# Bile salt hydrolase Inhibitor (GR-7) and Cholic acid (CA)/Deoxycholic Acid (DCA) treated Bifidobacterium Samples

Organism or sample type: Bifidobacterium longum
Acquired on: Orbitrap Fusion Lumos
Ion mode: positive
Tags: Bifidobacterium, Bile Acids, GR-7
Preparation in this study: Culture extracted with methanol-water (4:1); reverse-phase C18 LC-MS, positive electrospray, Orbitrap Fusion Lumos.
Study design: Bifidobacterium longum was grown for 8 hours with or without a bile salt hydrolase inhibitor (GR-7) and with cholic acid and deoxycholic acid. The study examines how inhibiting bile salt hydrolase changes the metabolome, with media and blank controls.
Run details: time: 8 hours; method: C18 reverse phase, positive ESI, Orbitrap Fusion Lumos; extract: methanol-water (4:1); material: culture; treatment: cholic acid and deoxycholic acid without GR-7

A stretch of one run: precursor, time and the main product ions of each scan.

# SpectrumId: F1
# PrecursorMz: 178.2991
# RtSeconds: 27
ProductMz,Intensity
63.8851,1971
75.0261,9999
94.9933,2129
118.9673,5751
132.0808,6381
168.9489,2237

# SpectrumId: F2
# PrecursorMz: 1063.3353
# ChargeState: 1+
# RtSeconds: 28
ProductMz,Intensity
214.9016,737
314.3350,781
344.4051,841
445.8562,873
584.3155,873
608.4531,986
658.1996,1165
696.0944,864
1063.3325,9999

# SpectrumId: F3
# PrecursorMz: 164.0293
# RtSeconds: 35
ProductMz,Intensity
62.9817,9999
120.0032,7978
164.0295,3986

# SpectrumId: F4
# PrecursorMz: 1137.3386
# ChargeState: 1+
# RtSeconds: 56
ProductMz,Intensity
158.0859,3291
166.8062,3347
267.0528,3569
298.8806,4348
377.1820,4465
547.2508,5053
575.2480,5058
693.7820,4096
703.7068,3667
704.2913,5820
820.2754,8612
923.3735,7455
934.3201,5414
941.3849,4958
1021.3480,9999
1022.3347,4951
1039.3599,6757
1119.3210,4641

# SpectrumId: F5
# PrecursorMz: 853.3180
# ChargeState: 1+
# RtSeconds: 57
ProductMz,Intensity
101.0708,530
183.0763,389
200.1029,491
217.1182,748
285.1193,1514
310.0524,480
311.1349,420
327.1661,546
328.1609,445
345.1768,500
438.1111,911
492.1215,473
509.1482,1548
526.1747,878
619.1960,618
620.1802,1615
637.2068,9999
853.3178,4506

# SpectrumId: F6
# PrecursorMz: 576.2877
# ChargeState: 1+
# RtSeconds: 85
ProductMz,Intensity
86.0963,9301
142.1225,1181
148.0603,2954
187.1076,5527
187.1442,1671
197.1284,2286
215.1026,2336
215.1389,1957
217.0820,1311
247.1287,2191
312.1552,6015
330.1659,8842
362.1555,2276
401.2393,6664
429.2343,8910
463.2043,1120
558.2807,1163
576.2913,9999

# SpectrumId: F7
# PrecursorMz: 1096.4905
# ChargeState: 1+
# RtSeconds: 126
ProductMz,Intensity
226.0826,1157
241.0823,1489
243.1091,1144
337.1150,1092
339.2033,1273
357.2139,1357
369.1412,2218
386.1678,1034
466.1575,965
483.1843,2202
500.2107,1804
594.2166,1634
611.2427,7109
723.2585,2331
740.2851,9999
757.3117,1247
851.3174,2408
868.3439,3481

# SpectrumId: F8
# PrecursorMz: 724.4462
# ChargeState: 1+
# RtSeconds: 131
ProductMz,Intensity
167.1188,349
194.1300,321
195.1142,3098
244.1309,809
254.1395,220
254.1629,9999
471.2960,1683

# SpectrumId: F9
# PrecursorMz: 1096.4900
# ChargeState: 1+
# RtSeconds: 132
ProductMz,Intensity
226.0825,1271
229.1552,1151
241.0824,1693
243.1092,1067
337.1151,1098
339.2033,1254
357.2141,1383
369.1413,2153
466.1577,1154
483.1845,2362
500.2108,2046
594.2163,1631
611.2429,7861
723.2587,2297
740.2853,9999
757.3123,1202
851.3173,2489
868.3441,4170

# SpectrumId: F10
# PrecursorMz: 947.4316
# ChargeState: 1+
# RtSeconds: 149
ProductMz,Intensity
171.1134,486
181.0977,426
199.1083,583
217.1190,483
250.1193,253
268.1300,397
351.1672,484
369.1781,745
387.1889,438
543.2426,280
603.3003,1295
630.2739,383
695.3004,657
713.3115,1263
731.3219,3691
911.4135,294
929.4233,267
947.4339,9999

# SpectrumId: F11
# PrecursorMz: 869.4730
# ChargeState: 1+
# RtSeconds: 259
ProductMz,Intensity
195.1130,785
227.1029,854
296.1245,779
296.1609,678
324.1559,2035
325.1590,1300
325.1875,725
438.2433,721
522.2203,1566
523.2236,2250
552.2852,762
635.3052,743
636.3073,2164
670.3417,903
671.3447,3337
851.3984,2092
852.3823,956
869.4734,9999

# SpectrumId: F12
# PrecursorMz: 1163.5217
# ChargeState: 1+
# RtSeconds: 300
ProductMz,Intensity
120.0807,577
167.0814,498
185.0920,447
207.1128,432
217.0818,387
230.1136,679
516.2089,738
534.2195,1940
647.3037,558
803.3195,448
821.3303,1124
827.3566,516
876.4090,756
898.3931,375
906.4190,820
916.4038,3286
934.4143,9999
1163.5219,3711

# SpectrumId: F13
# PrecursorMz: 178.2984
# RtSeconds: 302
ProductMz,Intensity
57.0820,6430
78.0769,5943
132.0807,9999

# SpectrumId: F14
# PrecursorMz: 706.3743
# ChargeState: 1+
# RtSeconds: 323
ProductMz,Intensity
86.0967,72
180.0280,198
248.0915,107
253.1534,76
265.1176,106
304.2012,65
349.2235,98
350.2079,264
375.2397,944
447.2247,633
449.2768,217
464.2514,864
591.3516,167
592.3361,619
601.3724,70
617.3680,1568
689.3530,2254
706.3795,9999

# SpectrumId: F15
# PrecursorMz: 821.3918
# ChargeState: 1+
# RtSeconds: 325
ProductMz,Intensity
180.1022,1187
216.1234,1071
217.1339,997
221.1288,1216
245.1136,9999
249.1238,1791
251.1394,1322
261.1237,1159
279.1346,2314
489.2353,7309
493.2454,2036
523.2563,1980
527.2831,2783
737.3513,4438
749.3511,2373
767.3620,3672
803.3832,963
821.3876,1637

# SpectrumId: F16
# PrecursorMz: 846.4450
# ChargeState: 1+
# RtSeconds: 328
ProductMz,Intensity
164.1072,1532
194.1178,1389
230.1139,7489
230.1390,1911
293.1500,3349
321.1450,4157
323.1607,2247
351.1557,4685
369.1663,2311
434.2292,4658
464.2399,4921
533.2980,5888
563.3085,9999
599.3295,3108
617.3397,1455
762.4038,1598
792.4149,3305
828.4360,1781

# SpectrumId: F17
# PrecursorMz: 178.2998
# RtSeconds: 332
ProductMz,Intensity
78.9428,8636
135.0685,9999
143.0419,9723
144.8176,9080

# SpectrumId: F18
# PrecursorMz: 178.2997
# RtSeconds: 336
ProductMz,Intensity
62.9158,4548
76.0287,3831
95.0602,9999
117.0573,4905
119.0027,3871
132.0809,5436
160.0760,4826

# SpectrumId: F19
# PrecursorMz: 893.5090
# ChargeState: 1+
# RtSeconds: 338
ProductMz,Intensity
124.0869,1460
183.1493,267
209.1035,405
235.1192,333
263.1142,256
281.1248,470
322.1880,325
338.1464,234
422.2044,296
463.2672,312
479.2256,319
491.2624,383
548.2841,1169
554.3314,401
633.3733,453
661.3680,1077
774.4528,791
893.5113,9999

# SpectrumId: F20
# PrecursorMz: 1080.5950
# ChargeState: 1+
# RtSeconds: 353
ProductMz,Intensity
183.1490,874
211.1440,424
215.1388,752
308.1968,1146
391.2342,793
409.2449,892
537.3038,1012
610.3561,477
620.3408,1206
638.3514,1468
753.3787,702
765.4149,1015
834.4735,675
848.4526,586
852.4835,9008
866.4631,4401
1062.5851,598
1080.5953,9999

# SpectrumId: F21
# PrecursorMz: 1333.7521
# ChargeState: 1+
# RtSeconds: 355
ProductMz,Intensity
178.1342,662
183.1495,931
211.1445,1317
223.1557,1161
251.1507,1799
326.2081,1489
344.1823,310
461.2880,693
576.3515,9999
588.3039,325
758.4090,651

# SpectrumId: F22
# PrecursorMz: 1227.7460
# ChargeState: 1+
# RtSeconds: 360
ProductMz,Intensity
116.0708,309
178.1342,654
183.1496,976
211.1446,1505
223.1558,1228
244.1298,357
251.1507,1864
326.2082,1568
461.2881,774
576.3517,9999
652.4035,408

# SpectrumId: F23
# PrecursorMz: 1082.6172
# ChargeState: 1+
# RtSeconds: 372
ProductMz,Intensity
183.1489,421
200.1389,369
215.1388,327
308.1969,446
538.3087,318
539.3098,333
621.3447,349
622.3467,418
640.3571,707
641.3597,418
853.4870,1128
854.4898,2934
855.4929,4663
866.4808,449
867.4868,1037
868.4878,1910
1064.6104,454
1082.6204,9999

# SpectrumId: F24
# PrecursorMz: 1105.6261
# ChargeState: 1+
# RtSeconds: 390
ProductMz,Intensity
183.1490,862
226.1548,850
254.1497,709
308.1967,2004
391.2337,1152
409.2443,1354
519.2923,783
537.3032,1507
610.3552,742
620.3395,1623
638.3501,3237
730.3870,678
834.4714,856
852.4811,9999
873.4811,728
891.4923,4489
1087.6119,911
1105.6183,4375

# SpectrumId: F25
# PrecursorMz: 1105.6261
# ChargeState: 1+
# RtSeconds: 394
ProductMz,Intensity
183.1491,779
226.1549,738
308.1970,1562
391.2339,1254
409.2446,1576
519.2925,737
537.3029,1741
561.3396,687
610.3555,746
620.3402,1643
638.3502,3164
730.3880,1326
834.4703,953
852.4817,9999
873.4816,947
891.4929,4829
1087.6140,1094
1105.6156,4951

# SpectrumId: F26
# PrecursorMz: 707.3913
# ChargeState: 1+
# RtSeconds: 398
ProductMz,Intensity
110.0720,2968
116.0714,720
166.0623,647
183.1505,1247
211.1456,1905
223.1569,1142
247.1127,2829
251.1519,1394
252.0820,779
269.1085,5444
326.2101,1296
364.1826,663
376.1923,814
382.1936,7738
439.2951,1074
457.2513,1435
592.3315,2912
707.3959,9999

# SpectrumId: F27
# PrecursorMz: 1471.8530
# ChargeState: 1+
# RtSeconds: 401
ProductMz,Intensity
183.1492,452
308.1973,626
391.2348,441
409.2452,640
537.3041,917
620.3414,1035
638.3521,1539
806.4782,406
834.4739,690
865.4795,993
933.5422,1030
1032.6116,1165
1160.6702,1092
1241.7279,568
1242.7118,795
1244.7272,1169
1259.7388,9999
1471.8551,8651

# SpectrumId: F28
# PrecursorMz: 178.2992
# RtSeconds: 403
ProductMz,Intensity
59.9490,8181
106.0455,9999
146.0934,8954

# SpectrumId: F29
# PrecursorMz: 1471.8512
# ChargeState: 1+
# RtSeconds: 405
ProductMz,Intensity
183.1491,565
308.1968,948
391.2343,469
409.2447,876
537.3028,976
620.3397,1283
638.3500,1877
806.4764,472
834.4705,641
865.4777,1076
933.5398,1175
1032.6073,1211
1160.6653,1040
1241.7260,620
1242.7069,940
1244.7220,1322
1259.7333,9999
1471.8475,9540

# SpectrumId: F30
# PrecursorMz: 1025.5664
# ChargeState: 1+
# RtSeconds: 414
ProductMz,Intensity
120.0804,1405
217.1333,989
218.1366,567
342.1809,975
343.1844,898
455.2661,711
456.2687,980
457.2711,629
473.2951,709
583.3248,1219
584.3276,2032
585.3307,1604
781.4605,586
782.4641,1581
783.4670,4777
827.4319,938
828.4333,4238
829.4370,9999

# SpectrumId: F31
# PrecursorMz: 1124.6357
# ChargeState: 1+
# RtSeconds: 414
ProductMz,Intensity
120.0810,1202
217.1340,1417
245.1290,1025
342.1821,1520
344.1825,595
358.2134,474
427.2714,970
455.2663,1830
472.2929,989
486.2722,622
555.3304,592
583.3252,3193
653.4035,474
682.3932,668
781.4621,4668
926.4998,9999
1107.5414,531
1124.6335,5502

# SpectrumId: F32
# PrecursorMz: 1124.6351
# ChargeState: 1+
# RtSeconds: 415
ProductMz,Intensity
120.0808,1205
217.1337,1092
245.1286,672
342.1815,806
343.1847,668
344.1834,523
455.2660,809
456.2688,977
473.2953,571
583.3246,1050
584.3278,1964
585.3306,1236
781.4611,743
782.4641,2265
783.4668,3310
926.4991,634
927.5021,3891
928.5048,9999

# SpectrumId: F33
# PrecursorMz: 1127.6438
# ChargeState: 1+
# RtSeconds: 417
ProductMz,Intensity
120.0807,1103
217.1337,770
342.1818,543
343.1847,688
344.1856,540
456.2693,913
457.2719,655
583.3246,561
584.3278,1319
585.3305,1506
586.3338,758
782.4637,1383
783.4670,2267
784.4693,2423
927.5024,1338
928.5051,4516
929.5077,8949
1127.6449,9999

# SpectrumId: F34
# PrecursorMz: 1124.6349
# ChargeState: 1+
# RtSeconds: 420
ProductMz,Intensity
120.0808,1039
217.1338,1092
245.1287,818
342.1819,1225
344.1823,511
427.2711,707
454.2301,388
455.2660,1418
472.2413,333
472.2926,706
486.2719,521
555.3298,550
583.3250,2746
653.4033,446
682.3931,643
781.4617,4401
926.4995,9999
1124.6365,6542

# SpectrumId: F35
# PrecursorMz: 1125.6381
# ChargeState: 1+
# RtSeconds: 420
ProductMz,Intensity
120.0805,1106
217.1334,1031
245.1283,719
342.1815,1133
343.1846,576
427.2710,641
428.2735,532
455.2657,1128
456.2688,948
472.2924,613
583.3246,1805
584.3278,2066
683.3964,508
781.4617,1587
782.4646,4040
926.5000,2272
927.5028,9999
1125.6398,8656

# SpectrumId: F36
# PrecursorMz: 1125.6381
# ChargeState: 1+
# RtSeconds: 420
ProductMz,Intensity
120.0805,1163
217.1333,1032
245.1282,788
342.1814,867
343.1846,627
428.2736,512
455.2661,725
456.2686,1028
473.2945,520
583.3249,1188
584.3277,1869
585.3305,1504
781.4623,614
782.4648,2263
783.4674,3039
926.5018,574
927.5030,3664
928.5058,9999

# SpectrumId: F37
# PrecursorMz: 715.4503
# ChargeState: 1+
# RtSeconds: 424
ProductMz,Intensity
86.0970,343
95.0609,182
109.0767,590
119.0612,379
136.0879,2863
147.0563,374
164.0829,719
183.1505,640
204.1510,606
211.1456,637
229.1563,4658
249.1728,1898
260.1410,175
277.1679,3491
439.2948,2065
459.3115,304
487.3062,2527
715.4545,9999

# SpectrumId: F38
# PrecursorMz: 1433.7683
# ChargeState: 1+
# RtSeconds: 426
ProductMz,Intensity
169.1338,323
217.1339,554
245.1290,413
342.1820,1041
381.2146,460
409.2092,879
427.2714,638
455.2664,1759
472.2928,664
486.2727,428
508.2775,536
555.3306,440
583.3253,5356
607.3466,674
682.3935,311
827.4312,9999
926.5002,747
1433.7500,408

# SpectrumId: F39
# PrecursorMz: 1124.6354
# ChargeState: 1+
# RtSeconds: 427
ProductMz,Intensity
120.0809,1380
217.1339,1758
245.1289,1193
342.1820,1969
358.2132,582
427.2714,1158
455.2663,2459
472.2929,1254
486.2721,784
555.3304,771
583.3253,4372
682.3934,1177
752.4717,1935
781.4623,1282
827.4313,9999
880.5309,6899
926.5002,2859
1124.6378,9940

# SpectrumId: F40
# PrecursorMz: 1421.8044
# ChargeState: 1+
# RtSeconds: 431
ProductMz,Intensity
169.1338,331
217.1339,549
245.1289,423
298.1768,666
342.1820,665
397.2456,696
427.2713,500
455.2663,1046
472.2930,540
486.2721,352
496.3140,376
555.3304,388
583.3252,1910
926.4999,5952
950.5729,614
1025.5684,529
1078.6315,1793
1421.8060,9999

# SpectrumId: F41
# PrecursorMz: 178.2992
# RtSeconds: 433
ProductMz,Intensity
136.0504,9999
156.1181,7796
157.1795,6707
160.0506,7728

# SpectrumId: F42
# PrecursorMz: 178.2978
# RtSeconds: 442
ProductMz,Intensity
143.1311,9124
156.8264,8386
156.8540,9999

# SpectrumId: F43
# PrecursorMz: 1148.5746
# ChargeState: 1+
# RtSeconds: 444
ProductMz,Intensity
283.1409,90
359.2046,420
393.1912,99
456.2195,105
527.2623,224
527.2992,163
603.3299,120
736.2718,111
878.4937,99
891.4725,376
991.0416,170
1033.5532,118
1034.5336,629
1059.5612,1443
1087.5637,150
1104.5757,110
1131.5453,1463
1148.5754,9999

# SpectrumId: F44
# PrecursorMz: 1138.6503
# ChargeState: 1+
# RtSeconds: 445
ProductMz,Intensity
120.0807,1219
217.1337,1286
245.1287,832
342.1819,1266
358.2131,503
427.2712,821
455.2663,1913
472.2929,928
486.2722,525
555.3309,500
583.3254,3176
696.4093,609
766.4881,1589
795.4772,685
827.4320,8095
894.5475,5473
926.5010,991
1138.6543,9999

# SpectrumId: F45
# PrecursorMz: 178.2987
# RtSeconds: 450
ProductMz,Intensity
55.0165,9999
56.0098,7381
64.9365,7385
67.0138,6421
82.9726,6544

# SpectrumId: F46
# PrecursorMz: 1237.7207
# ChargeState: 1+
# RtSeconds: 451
ProductMz,Intensity
120.0806,1176
217.1334,1051
245.1284,837
342.1810,1438
427.2699,799
455.2649,1738
472.2919,714
486.2697,576
555.3299,549
583.3234,3061
667.4194,395
696.4066,679
766.4847,1007
795.4748,518
894.5436,5200
926.4972,6996
1025.5656,974
1237.7141,9999

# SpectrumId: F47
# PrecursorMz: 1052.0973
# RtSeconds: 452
ProductMz,Intensity
120.0810,891
195.1131,599
217.1341,892
245.1137,9169
308.1975,724
342.1820,1250
427.2716,804
455.2661,1593
472.2930,991
537.3044,593
583.3252,5205
620.3416,683
638.3521,1293
827.4307,9999
865.4787,901
926.4984,881
933.5402,691
1032.6102,1127

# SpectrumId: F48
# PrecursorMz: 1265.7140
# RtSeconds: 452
ProductMz,Intensity
120.0807,1198
217.1337,1290
226.1188,1518
245.1134,4663
245.1285,1211
340.1621,1693
342.1819,1423
427.2715,974
453.2465,1131
455.2660,1598
472.2926,989
583.3250,4541
584.3273,1774
635.3521,1111
653.3626,2619
654.3662,1133
827.4307,9999
828.4338,6767

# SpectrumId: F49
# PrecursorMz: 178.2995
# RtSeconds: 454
ProductMz,Intensity
66.0106,8552
67.9355,8138
157.0586,9999
163.1498,8467

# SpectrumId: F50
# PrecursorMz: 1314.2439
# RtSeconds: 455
ProductMz,Intensity
120.0807,804
199.1079,783
217.1337,778
226.1189,856
227.1030,997
245.1287,763
340.1622,1252
344.1822,3530
453.2463,1058
455.2663,1117
583.3252,3039
635.3518,859
636.3361,756
638.3513,749
653.3625,1805
926.5000,9999
1025.5685,765
1032.6106,823

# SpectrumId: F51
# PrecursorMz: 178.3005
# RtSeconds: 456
ProductMz,Intensity
62.4606,454
66.7480,447
72.7804,462
73.3251,490
89.7183,429
90.1898,466
148.7937,455
149.9516,499
178.3012,9999

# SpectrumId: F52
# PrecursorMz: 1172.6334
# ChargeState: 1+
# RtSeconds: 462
ProductMz,Intensity
120.0808,1093
217.1338,818
245.1150,305
245.1287,615
342.1817,973
427.2710,514
455.2658,1311
472.2938,602
486.2721,393
555.3320,304
583.3248,1710
730.3873,347
800.4706,1215
827.4305,5371
926.4976,646
928.5304,2854
1073.5636,578
1172.6353,9999

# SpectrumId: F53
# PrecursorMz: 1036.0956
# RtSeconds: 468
ProductMz,Intensity
120.0808,1661
183.1496,979
199.1079,1907
211.1442,1366
227.1029,1487
344.1817,9999
391.2323,1059
454.2286,943
455.2668,1644
472.2410,1023
537.3070,1377
583.3248,4809
620.3373,1304
638.3496,1595
667.2566,925
926.4975,8515
1012.4444,1352
1033.8381,1070

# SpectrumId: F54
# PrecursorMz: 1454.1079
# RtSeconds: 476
ProductMz,Intensity
129.1021,9999
136.0757,6278
159.0916,3404
231.0975,4254
655.4334,3687
1279.2142,3853
1361.4146,4944
1425.0428,3561
1431.4817,4333
1440.4950,4753
1446.4231,5244
1448.0834,3359
1448.8678,5690
1449.9518,4359
1450.7090,5459
1451.1560,4207
1452.5624,9285
1454.1077,4706

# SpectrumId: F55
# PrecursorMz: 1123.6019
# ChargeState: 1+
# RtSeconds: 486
ProductMz,Intensity
199.1074,744
217.1336,791
295.1652,6259
314.1858,1599
342.1824,975
344.1815,2278
392.2181,5024
427.2708,1172
454.2298,779
455.2663,1282
472.2401,1653
486.2710,1062
511.2913,2705
539.2861,9516
583.3231,5375
624.3757,852
652.3701,9999
780.4326,960

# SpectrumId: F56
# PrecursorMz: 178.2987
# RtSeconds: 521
ProductMz,Intensity
61.9609,7745
62.0023,8537
132.0808,9207
143.1486,9999

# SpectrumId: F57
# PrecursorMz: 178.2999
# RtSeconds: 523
ProductMz,Intensity
56.2660,7564
56.7365,7036
66.6330,8886
69.4966,7201
69.6723,7012
71.5828,9999
76.2141,7051
81.8351,8799
84.0677,7261
86.3215,8073
149.8821,8239

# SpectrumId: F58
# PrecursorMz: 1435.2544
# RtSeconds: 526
ProductMz,Intensity
165.0750,2232
173.0913,2093
216.0136,2431
230.9579,2617
409.4313,2717
428.3346,2595
460.8704,2536
502.6521,2717
525.9257,3432
654.1583,2961
1017.7673,3205
1192.6265,3073
1248.1515,3381
1419.6931,9999
1423.7195,3554
1425.5474,4028
1432.2471,4743
1433.6251,4528

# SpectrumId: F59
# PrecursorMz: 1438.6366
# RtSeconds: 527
ProductMz,Intensity
161.9249,4254
179.8342,5330
259.8462,5582
297.1352,5508
629.6559,5649
758.3253,6609
792.4195,6795
887.0184,6754
1207.2169,6947
1281.6353,5893
1434.5599,9999
1435.3270,5804

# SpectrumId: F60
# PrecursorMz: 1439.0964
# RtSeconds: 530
ProductMz,Intensity
129.1019,3546
174.8600,3073
205.8329,4109
220.2016,4179
584.5670,3995
602.4931,4249
1012.5344,5529
1118.1765,5144
1338.6553,6208
1422.1499,5464
1434.0813,6024
1434.9447,5078
1437.3947,9999

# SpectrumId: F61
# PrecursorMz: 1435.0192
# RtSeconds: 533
ProductMz,Intensity
133.1372,2953
143.1327,3131
178.9623,4436
180.9478,3760
268.7956,4011
283.0069,4815
328.6881,4499
345.7398,4845
523.9193,4766
524.3907,4597
655.4803,5322
949.8250,4822
1348.3168,6189
1428.9934,5382
1429.3195,5688
1429.5463,7475
1430.4642,9999
1432.1677,6041

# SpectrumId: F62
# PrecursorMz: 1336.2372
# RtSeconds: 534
ProductMz,Intensity
120.0808,3881
128.8779,3108
129.1024,6171
181.0993,4492
196.1732,3728
214.9391,4379
216.7928,4982
307.9231,5473
691.5320,5029
1121.1698,5214
1329.3661,7353
1331.7404,6962
1334.1290,6367
1334.7323,9999

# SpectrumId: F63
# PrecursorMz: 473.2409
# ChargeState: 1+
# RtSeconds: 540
ProductMz,Intensity
80.9477,9999
415.2826,445
437.2641,6904
473.2409,8510

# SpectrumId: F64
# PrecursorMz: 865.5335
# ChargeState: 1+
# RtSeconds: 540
ProductMz,Intensity
163.8031,264
192.1467,256
225.2866,244
226.0958,243
237.9899,252
251.0343,244
273.9345,256
435.1969,276
437.2647,3396
473.2414,9999
598.1488,301
665.1431,325
829.5552,519
842.2546,372

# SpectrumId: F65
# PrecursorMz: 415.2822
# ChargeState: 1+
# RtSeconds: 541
ProductMz,Intensity
84.0808,6371
86.0964,3982
332.2334,9999
364.7155,3845
380.4058,3950

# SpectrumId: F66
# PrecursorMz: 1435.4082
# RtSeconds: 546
ProductMz,Intensity
135.0266,2427
494.7502,4148
590.8539,4052
707.8751,4001
758.6870,4438
814.2776,4338
1430.2461,7787
1431.7158,7031
1432.2416,9999
1432.8477,7123
1433.5629,7231
1433.8676,7197

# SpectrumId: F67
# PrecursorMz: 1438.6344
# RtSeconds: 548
ProductMz,Intensity
406.9079,3178
500.9975,3193
536.2394,3442
628.0214,2854
872.1016,3059
1258.0804,6132
1260.8341,3325
1308.9055,3679
1336.2694,3059
1412.0734,4782
1415.9957,3742
1417.4934,6059
1420.8378,4072
1433.3300,4697
1433.5236,3366
1434.8558,5165
1435.0367,3237
1438.6189,9999

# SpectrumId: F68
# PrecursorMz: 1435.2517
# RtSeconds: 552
ProductMz,Intensity
152.8917,2284
184.9518,2802
204.7914,2837
242.8937,3227
401.7100,3195
423.4364,3027
583.5418,3076
737.7722,2856
910.1206,4233
1088.8286,3855
1368.8335,9999
1422.7142,4768
1425.2522,5546
1429.7283,4045
1432.3256,3532

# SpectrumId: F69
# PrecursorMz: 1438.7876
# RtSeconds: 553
ProductMz,Intensity
220.1018,4016
377.0859,3864
407.4803,3945
1331.1554,6225
1432.7097,4419
1435.3236,4431
1437.2657,9999

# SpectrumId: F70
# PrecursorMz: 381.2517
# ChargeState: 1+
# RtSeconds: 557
ProductMz,Intensity
95.9882,370
108.9845,368
133.9017,336
142.0266,961
158.1472,395
205.8451,351
211.9319,424
221.2575,348
240.2323,862
262.7328,383
278.1875,794
280.1550,332
323.2462,1997
357.4005,402
363.7207,434
381.2514,9999

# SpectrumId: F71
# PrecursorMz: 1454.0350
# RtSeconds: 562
ProductMz,Intensity
170.2214,7122
259.0909,6883
263.2396,8429
330.3479,7654
561.0310,8665
1450.8822,9999
1451.1866,8995

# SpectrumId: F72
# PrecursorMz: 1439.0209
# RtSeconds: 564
ProductMz,Intensity
252.2415,2539
441.5222,2746
458.7774,2373
687.6863,2751
1184.1493,3047
1329.9368,3906
1332.4257,2510
1338.0289,4851
1341.4259,2649
1365.3949,5883
1415.1854,9999
1428.4774,3283
1431.0225,3371
1434.1202,3042
1435.3961,3198
1436.0122,5629
1436.2693,3027
1437.3923,9008

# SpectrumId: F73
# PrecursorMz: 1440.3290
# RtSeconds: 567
ProductMz,Intensity
128.9436,2481
130.0240,2756
245.2294,3715
442.7754,4558
528.0563,4282
530.1647,4487
883.3655,3884
891.5015,4189
1200.2405,4858
1332.2209,4150
1384.7501,5654
1424.9150,4306
1428.7917,5981
1436.4017,4946
1437.1720,5195
1438.7916,9999
1440.3289,4738

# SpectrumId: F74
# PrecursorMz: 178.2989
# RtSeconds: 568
ProductMz,Intensity
64.0018,5717
89.9516,6695
134.0963,9999
168.8830,5908
